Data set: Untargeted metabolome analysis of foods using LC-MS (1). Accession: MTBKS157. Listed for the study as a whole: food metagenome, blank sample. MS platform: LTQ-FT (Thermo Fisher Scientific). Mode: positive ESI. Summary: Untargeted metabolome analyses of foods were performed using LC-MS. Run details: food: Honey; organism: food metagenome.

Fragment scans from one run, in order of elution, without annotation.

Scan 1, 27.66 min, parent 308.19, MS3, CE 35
143.202 2
175.060 3
177.936 13
200.085 3
262.155 100
280.028 95
290.224 24

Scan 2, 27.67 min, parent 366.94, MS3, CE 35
259.095 3
283.190 3
299.154 6
300.986 15
301.611 3
306.939 13
319.008 5
330.851 13
336.909 5
339.140 3
348.180 11
349.139 100

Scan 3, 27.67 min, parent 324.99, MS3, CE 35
234.820 8
246.937 3
264.990 64
276.523 2
288.885 10
294.881 9
307.084 100

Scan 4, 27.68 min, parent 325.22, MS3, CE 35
217.161 3
232.101 3
279.183 15
288.987 6
296.146 3
297.219 27
307.177 100

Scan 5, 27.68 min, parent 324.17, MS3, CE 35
278.266 24
296.211 33
306.208 100

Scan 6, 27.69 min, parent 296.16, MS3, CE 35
278.228 100

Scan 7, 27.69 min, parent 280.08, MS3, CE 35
198.937 2
234.207 28
243.945 2
252.146 29
262.192 100

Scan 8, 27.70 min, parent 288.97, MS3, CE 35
97.934 2
144.621 9
199.200 3
208.054 88
228.952 2
271.106 7
277.040 4
280.088 100

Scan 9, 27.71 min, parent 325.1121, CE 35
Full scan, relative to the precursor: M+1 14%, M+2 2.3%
126.932 3
144.862 6
162.973 13
229.044 2
252.858 9
259.070 7
268.234 11
269.263 8
270.941 25
288.360 22
289.029 100
306.977 16

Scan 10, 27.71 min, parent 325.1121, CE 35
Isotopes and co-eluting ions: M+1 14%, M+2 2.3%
144.993 3
145.970 4
162.902 9
163.929 7
194.033 2
210.892 2
217.921 3
236.206 3
241.933 4
248.124 3
253.990 8
258.735 3
268.190 6
269.166 26
270.264 5
271.936 32
272.975 4
280.068 19
289.207 22
289.921 100
291.002 7
308.119 95

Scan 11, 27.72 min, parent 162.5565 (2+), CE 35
84.949 6
96.707 2
98.968 2
106.971 9
114.881 11
116.983 77
126.913 13
134.869 17
142.503 3
144.932 100

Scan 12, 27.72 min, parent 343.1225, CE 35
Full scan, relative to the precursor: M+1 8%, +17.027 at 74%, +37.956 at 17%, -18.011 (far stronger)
181.062 8
198.885 5
217.131 2
228.909 2
253.154 3
258.958 11
271.015 8
272.184 3
289.052 13
290.040 3
296.283 5
297.155 14
307.138 14
325.071 100
326.081 8
333.739 3

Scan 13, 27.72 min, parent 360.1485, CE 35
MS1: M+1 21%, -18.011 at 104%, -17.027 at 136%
163.067 7
179.947 3
198.186 7
288.822 5
324.239 15
324.884 100
332.276 10
342.155 46
343.007 3
351.095 2

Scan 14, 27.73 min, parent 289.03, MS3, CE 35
75.850 3
126.946 2
133.232 2
134.668 2
144.951 3
155.093 17
162.750 6
179.104 4
180.988 8
188.067 5
202.955 20
206.699 4
211.104 3
213.380 4
222.838 17
224.961 6
228.913 4
243.143 14
253.038 100
261.026 9
271.123 69
278.773 4

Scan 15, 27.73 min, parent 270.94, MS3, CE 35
97.008 11
98.947 13
126.808 79
145.051 24
163.198 28
165.063 75
227.078 14
235.025 30
241.198 100

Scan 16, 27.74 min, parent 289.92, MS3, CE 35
200.057 100
223.955 79
254.051 46

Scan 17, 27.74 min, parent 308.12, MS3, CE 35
148.271 4
197.923 2
200.001 4
234.183 3
242.296 3
246.097 6
248.097 3
262.099 100
266.328 4
272.081 7
280.111 70
290.008 5

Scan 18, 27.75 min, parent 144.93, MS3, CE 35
70.746 13
84.949 22
108.923 4
126.933 100

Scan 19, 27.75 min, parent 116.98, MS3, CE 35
58.929 15
69.032 4
99.074 100

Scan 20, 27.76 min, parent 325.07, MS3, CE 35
162.749 6
175.244 2
177.343 5
199.089 4
279.243 25
288.945 5
296.980 27
297.624 3
307.159 100

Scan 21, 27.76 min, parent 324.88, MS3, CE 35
127.058 31
162.723 100
217.051 33
252.826 60
258.863 90

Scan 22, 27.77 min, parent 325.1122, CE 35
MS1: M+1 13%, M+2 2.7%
126.971 4
144.952 6
162.929 10
216.842 2
222.898 3
229.045 2
240.987 2
246.981 3
252.972 8
258.825 18
268.162 20
269.222 8
271.021 24
288.804 100
307.132 11

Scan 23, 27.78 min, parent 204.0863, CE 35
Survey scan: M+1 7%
83.946 3
95.929 18
97.009 3
113.973 54
126.019 25
126.964 3
137.937 26
144.029 13
145.000 4
150.042 8
155.959 23
162.114 3
162.969 3
167.920 100
186.014 42

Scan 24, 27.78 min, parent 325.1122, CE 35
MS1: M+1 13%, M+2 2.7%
145.977 2
163.073 7
164.031 3
196.113 2
212.234 2
217.909 2
236.072 5
241.843 2
247.842 6
254.132 15
259.777 13
269.139 29
270.226 10
272.020 31
280.146 14
289.852 100
290.932 2
308.129 64

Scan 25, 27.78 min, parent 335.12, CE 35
257.110 42
271.221 2
281.086 5
287.184 5
299.125 19
317.133 100

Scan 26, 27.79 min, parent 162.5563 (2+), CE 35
84.976 4
106.793 9
114.843 3
116.914 59
126.949 15
134.977 13
144.965 100

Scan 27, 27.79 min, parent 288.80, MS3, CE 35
189.199 72
199.143 63
211.188 80
253.065 43
270.971 100

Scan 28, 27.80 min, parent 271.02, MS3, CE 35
98.919 3
101.179 2
110.683 6
114.843 11
121.199 8
122.968 3
126.933 21
134.761 2
139.061 16
145.062 39
147.061 12
165.241 17
167.035 16
181.141 14
183.067 6
184.939 9
189.012 3
190.801 4
193.125 31
203.586 13
217.006 6
224.992 31
235.024 70
241.163 100
252.505 27
253.172 60

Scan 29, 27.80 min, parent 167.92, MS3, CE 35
97.082 3
110.007 100
121.975 7
126.012 73
126.908 5
137.930 37
140.039 8
150.026 39

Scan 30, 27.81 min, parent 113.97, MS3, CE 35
95.914 100

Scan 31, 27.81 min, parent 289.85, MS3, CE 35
133.852 84
163.762 53
172.100 65
175.831 80
208.314 69
226.320 34
254.093 100
271.769 49

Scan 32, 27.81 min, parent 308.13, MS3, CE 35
119.935 5
157.887 3
212.052 8
218.031 5
244.173 7
246.063 7
247.197 4
262.218 100
277.975 4
280.112 94
290.233 25

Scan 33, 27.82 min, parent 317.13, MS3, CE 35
237.130 4
253.031 5
255.123 6
257.099 100
271.109 17
281.238 12
287.126 21
299.164 58

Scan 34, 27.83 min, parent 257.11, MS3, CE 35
182.967 4
211.086 100
221.134 49
227.979 7
229.092 31
239.200 12

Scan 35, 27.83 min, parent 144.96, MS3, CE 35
71.128 13
86.919 15
99.270 29
115.089 14
126.967 100

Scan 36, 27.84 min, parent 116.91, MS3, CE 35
68.858 64
70.206 22
71.103 23
98.854 100

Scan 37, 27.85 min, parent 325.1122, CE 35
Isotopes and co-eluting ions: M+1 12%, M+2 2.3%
126.900 5
144.944 7
162.871 14
199.082 2
216.866 5
229.114 2
247.047 6
253.057 10
257.997 4
258.914 16
268.165 27
269.176 14
271.034 36
288.291 33
288.935 100
306.950 20

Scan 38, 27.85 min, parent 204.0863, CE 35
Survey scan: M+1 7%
95.967 14
113.975 51
125.929 20
127.019 2
137.951 24
143.963 9
144.923 4
149.971 7
156.073 21
162.176 3
168.001 100
186.042 41

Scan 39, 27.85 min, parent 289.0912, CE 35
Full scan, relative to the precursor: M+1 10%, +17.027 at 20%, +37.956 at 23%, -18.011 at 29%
99.003 3
109.073 3
127.028 35
144.998 11
163.050 4
169.025 5
191.154 2
192.930 2
197.095 3
199.166 6
200.054 3
207.098 4
211.010 14
223.031 13
225.083 6
229.109 4
235.126 7
241.052 6
243.148 11
244.063 3
246.935 5
253.127 39
260.998 5
271.124 100
280.157 14

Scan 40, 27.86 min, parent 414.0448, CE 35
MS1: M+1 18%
235.046 2
260.158 2
293.970 16
301.238 2
306.079 5
324.055 100
360.014 2
378.403 6
387.015 3
396.361 9
405.112 10
